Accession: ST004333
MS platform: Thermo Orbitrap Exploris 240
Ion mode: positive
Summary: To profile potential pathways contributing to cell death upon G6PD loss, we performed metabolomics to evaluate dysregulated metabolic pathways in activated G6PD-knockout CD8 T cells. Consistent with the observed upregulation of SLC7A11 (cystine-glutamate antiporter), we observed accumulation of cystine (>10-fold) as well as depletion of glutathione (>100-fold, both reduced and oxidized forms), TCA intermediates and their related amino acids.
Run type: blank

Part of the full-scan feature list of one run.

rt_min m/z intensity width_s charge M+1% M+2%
13.88 424.858 1.6e4 19 - - -
13.88 202.885 1.2e4 14 - - -
13.88 346.881 1.2e4 112 - - -
13.88 204.922 8.1e3 8 - - -
13.88 480.854 7.5e3 10 - - -
13.91 242.907 8.7e4 19 - - -
13.91 180.904 4.1e4 50 - - -
13.91 298.903 2.8e4 114 - - -
13.91 306.871 1.4e4 19 - - -
13.91 266.944 1.4e4 106 - - -
13.91 344.855 1.3e4 104 - - -
13.91 220.154 1.2e4 49 - - -
13.91 362.866 1.1e4 91 - - -
13.91 258.881 1.0e4 96 - - -
13.91 344.921 8.3e3 13 - - -
13.91 241.031 7.8e3 16 - - -
13.91 366.837 7.7e3 17 - - -
13.91 322.939 7.0e3 10 - - -
13.91 160.097 5.3e3 12 - - -
13.94 284.889 4.7e4 93 - - -
13.94 212.007 1.7e4 8 - - -
13.94 236.899 1.5e4 122 - - -
13.94 150.007 1.3e4 8 - - -
13.94 300.863 9.6e3 57 - - -
13.94 132.980 8.6e3 6 - - -
13.94 244.896 6.3e3 41 - - -
13.94 221.925 6.3e3 8 - - -
13.94 170.092 5.7e3 20 - - -
13.96 130.050 5.2e4 25 - - -
13.96 322.874 3.0e4 117 - - -
13.96 460.843 1.9e4 97 - - -
13.96 418.861 1.7e4 117 - - -
13.96 133.061 7.9e3 21 - - -
13.96 538.821 7.6e3 26 - - -
13.96 338.848 7.1e3 58 - - -
13.96 295.030 7.0e3 88 - - -
13.96 120.065 6.4e3 19 - - -
13.99 300.892 1.1e5 163 - - -
13.99 382.866 3.3e4 88 - - -
13.99 158.922 3.3e4 97 - - -
13.99 278.881 2.5e4 68 - - -
13.99 119.124 2.3e4 51 - - -
13.99 244.961 1.3e4 117 - - -
13.99 159.076 1.0e4 54 - - -
13.99 540.784 7.9e3 16 - - -
13.99 266.105 7.5e3 121 - - -
13.99 202.143 7.1e3 108 - - -
13.99 301.141 5.9e3 13 - - -
13.99 218.138 5.8e3 37 - - -
13.99 142.086 5.5e3 25 - - -
14.02 176.103 1.5e4 36 - - -
14.02 288.289 1.2e4 209 - - -
14.02 194.102 9.7e3 93 - - -
14.02 404.848 8.4e3 81 - - -
14.02 206.109 5.6e3 16 - - -
14.02 732.547 5.2e3 16 - - -
14.02 216.123 5.1e3 9 - - -
14.04 344.316 2.7e4 117 - - -
14.04 164.091 1.2e4 46 - - -
14.04 480.842 1.1e4 71 - - -
14.07 166.107 2.5e4 82 - - -
14.07 506.814 1.9e4 115 - - -
14.07 420.850 1.7e4 123 - - -
14.07 260.222 1.6e4 137 - - -
14.07 482.872 1.5e4 163 - - -
14.07 502.824 6.4e3 23 - - -
14.07 124.937 6.1e3 14 - - -
14.07 469.393 5.9e3 47 - - -
14.09 324.928 5.4e4 162 - - -
14.09 202.083 8.2e3 37 - - -
14.09 316.178 8.1e3 122 - - -
14.09 400.923 7.4e3 52 - - -
14.09 336.894 7.1e3 28 - - -
14.09 635.456 6.8e3 119 - - -
14.09 230.175 6.7e3 127 - - -
14.09 424.901 6.0e3 14 - - -
14.12 304.284 2.2e4 180 - - -
14.12 150.112 1.9e4 289 - - -
14.12 316.866 1.3e4 83 - - -
14.12 586.780 1.2e4 88 - - -
14.12 346.910 8.2e3 112 - - -
14.12 483.834 7.9e3 157 - - -
14.12 345.319 6.3e3 73 - - -
14.12 513.419 6.0e3 37 - - -
14.12 272.222 5.8e3 17 - - -
14.12 699.256 5.1e3 26 - - -
14.14 343.295 4.9e4 165 - - -
14.14 169.133 1.6e4 170 - - -
14.14 504.853 9.8e3 117 - - -
14.14 364.920 9.8e3 111 - - -
14.14 462.807 8.6e3 117 - - -
14.14 396.832 7.6e3 44 - - -
14.14 398.840 7.4e3 41 - - -
14.14 500.792 6.4e3 17 - - -
14.17 371.327 1.5e4 154 - - -
14.17 402.840 1.3e4 126 - - -
14.17 269.099 1.1e4 116 - - -
14.17 464.861 9.6e3 160 - - -
14.17 256.899 9.0e3 50 - - -
14.17 642.776 8.4e3 158 - - -
14.17 418.843 8.0e3 45 - - -
14.17 326.269 7.5e3 119 - - -
14.17 189.148 7.3e3 114 - - -
14.17 562.837 7.2e3 22 - - -
14.17 297.991 6.4e3 20 - - -
14.17 326.196 6.3e3 44 - - -
14.17 255.232 6.1e3 68 - - -
14.17 302.269 5.8e3 8 - - -
14.20 484.832 3.1e4 162 - - -
14.20 436.879 1.0e4 58 - - -
14.20 296.237 7.3e3 96 - - -
14.20 664.758 6.8e3 57 - - -
14.20 187.132 6.6e3 104 - - -
14.20 279.093 5.9e3 26 - - -
14.20 182.117 5.5e3 15 - - -
14.20 322.939 5.2e3 9 - - -
14.22 212.164 1.4e4 141 - - -
14.22 340.902 9.9e3 140 - - -
14.22 120.123 6.4e3 148 - - -
14.22 196.918 5.9e3 12 - - -
14.22 180.102 5.7e3 33 - - -
14.25 315.174 3.2e4 129 - - -
14.25 562.809 1.0e4 121 - - -
14.25 406.854 8.4e3 160 - - -
14.25 353.921 8.3e3 45 - - -
14.25 314.269 6.0e3 86 - - -
14.25 136.062 5.9e3 34 - - -
14.27 372.347 1.3e4 111 - - -
14.27 299.951 6.8e3 20 - - -
14.27 195.137 6.1e3 74 - - -
14.27 308.185 6.0e3 71 - - -
14.30 157.083 2.8e4 121 - - -
14.30 187.144 1.8e4 55 - - -
14.30 311.179 9.4e3 111 - - -
14.30 337.198 8.9e3 200 - - -
14.30 542.864 8.2e3 76 - - -
14.30 315.264 7.2e3 142 - - -
14.30 414.321 6.3e3 109 - - -
14.30 352.215 5.8e3 23 - - -
14.30 552.215 5.3e3 30 - - -
14.30 249.206 5.2e3 12 - - -
14.32 422.378 1.6e4 114 - - -
14.32 227.175 1.3e4 139 - - -
14.32 419.316 7.0e3 146 - - -
14.32 173.117 6.3e3 17 - - -
14.32 538.838 5.9e3 33 - - -
14.32 165.091 5.4e3 37 - - -
14.35 436.236 1.2e4 267 - - -
14.35 129.102 9.9e3 11 - - -
14.35 158.117 7.1e3 126 - - -
14.35 197.117 6.4e3 59 - - -
14.35 261.109 6.4e3 22 - - -
14.35 296.920 6.3e3 31 - - -
14.35 215.164 6.2e3 60 - - -
14.35 124.937 6.0e3 43 - - -
14.35 564.359 5.5e3 23 - - -
14.38 240.990 9.9e4 166 - - -
14.38 444.887 1.0e4 120 - - -
14.38 480.817 9.9e3 117 - - -
14.38 218.154 8.6e3 295 - - -
14.38 218.110 7.2e3 62 - - -
14.38 174.087 6.6e3 68 - - -
14.40 316.285 1.0e5 116 - - -
14.40 226.180 2.2e4 154 - - -
14.40 344.299 1.0e4 146 - - -
14.40 238.199 9.9e3 189 - - -
14.40 287.149 7.9e3 187 - - -
14.40 254.175 6.3e3 255 - - -
14.40 507.281 5.9e3 19 - - -
14.40 198.128 5.5e3 20 - - -
14.43 186.058 2.4e4 189 - - -
14.43 299.258 9.3e3 251 - - -
14.43 292.284 5.8e3 14 - - -
14.45 119.128 4.6e4 6 - - -
14.45 244.190 1.7e4 146 - - -
14.45 542.839 6.2e3 44 - - -
14.48 592.373 6.5e3 78 - - -
14.48 460.294 5.7e3 36 - - -
14.51 228.195 1.8e4 132 - - -
14.51 300.216 5.7e3 28 - - -
14.53 134.073 1.0e4 205 - - -
14.53 202.083 8.2e3 90 - - -
14.56 301.921 9.7e3 121 - - -
14.59 289.256 2.1e4 112 - - -
14.59 584.791 1.1e4 114 - - -
14.61 420.840 7.7e3 124 - - -
14.61 198.185 7.4e3 99 - - -
14.61 240.232 6.5e3 78 - - -
14.61 606.773 6.0e3 48 - - -
14.67 173.117 5.9e3 8 - - -
14.69 616.177 2.8e4 115 - - -
14.69 378.194 6.7e3 101 - - -
14.69 173.153 6.0e3 52 - - -
14.69 538.821 5.7e3 35 - - -
14.69 253.180 5.1e3 14 - - -
14.72 237.196 7.8e4 173 - - -
14.72 326.888 1.6e4 120 - - -
14.72 198.128 6.6e3 78 - - -
14.72 221.153 6.3e3 19 - - -
14.72 400.851 5.4e3 13 - - -
